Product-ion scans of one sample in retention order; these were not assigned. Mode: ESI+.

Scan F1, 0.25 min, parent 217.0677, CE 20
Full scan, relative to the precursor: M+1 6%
126.1016 45,
129.0217 57,
157.0115 100,
159.0512 64,
217.0711 43

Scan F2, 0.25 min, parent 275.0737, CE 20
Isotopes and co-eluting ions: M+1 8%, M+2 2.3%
103.0366 59,
155.0299 55,
167.0273 57,
175.0251 68,
184.9721 45,
217.0680 59,
229.0143 100,
229.0307 68

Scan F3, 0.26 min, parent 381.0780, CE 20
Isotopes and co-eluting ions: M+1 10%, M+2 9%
127.0395 96,
163.0722 46,
203.0602 33,
219.0201 63,
265.0426 63,
320.1194 100,
322.1745 33

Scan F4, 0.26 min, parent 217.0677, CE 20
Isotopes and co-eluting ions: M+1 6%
101.0219 38,
103.0420 43,
106.0554 32,
115.0371 100,
116.0612 39,
129.0273 39,
133.0827 30,
143.0340 34

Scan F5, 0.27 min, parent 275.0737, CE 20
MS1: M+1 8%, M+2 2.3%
149.0271 26,
215.0494 27,
216.0651 71,
229.0319 100,
230.0464 39,
275.0768 27

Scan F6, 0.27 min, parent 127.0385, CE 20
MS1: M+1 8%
127.0427 100

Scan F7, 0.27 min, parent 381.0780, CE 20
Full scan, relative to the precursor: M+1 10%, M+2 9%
127.0368 64,
201.0071 53,
203.0499 100,
341.1454 56

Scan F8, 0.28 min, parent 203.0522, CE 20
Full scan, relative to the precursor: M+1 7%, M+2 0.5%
101.0233 93,
106.0681 100,
117.0725 60,
128.0372 46,
142.0631 47,
149.0181 44

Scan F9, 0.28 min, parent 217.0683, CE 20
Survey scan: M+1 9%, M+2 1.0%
101.0210 25,
107.0824 25,
115.0401 53,
116.0433 31,
126.9993 25,
157.0067 22,
157.0872 100,
192.0706 23,
217.0719 22

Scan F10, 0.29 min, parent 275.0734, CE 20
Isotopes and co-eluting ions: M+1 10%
183.0316 29,
198.0565 50,
229.0051 29,
229.0253 100,
229.0409 29

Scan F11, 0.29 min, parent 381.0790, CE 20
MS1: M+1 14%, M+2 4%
203.0506 100

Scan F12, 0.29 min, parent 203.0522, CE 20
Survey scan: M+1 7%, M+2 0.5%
101.0161 17,
101.0218 10,
118.0655 14,
125.1087 12,
127.0304 100,
132.0829 10,
146.0489 10,
157.0163 27

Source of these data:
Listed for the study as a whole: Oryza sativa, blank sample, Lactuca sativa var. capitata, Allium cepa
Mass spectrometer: Waters Xevo G2 Q-Tof
Sample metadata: organism: Diospyros kaki; tissue: fruit storage parenchyma(fruit flesh)
Project: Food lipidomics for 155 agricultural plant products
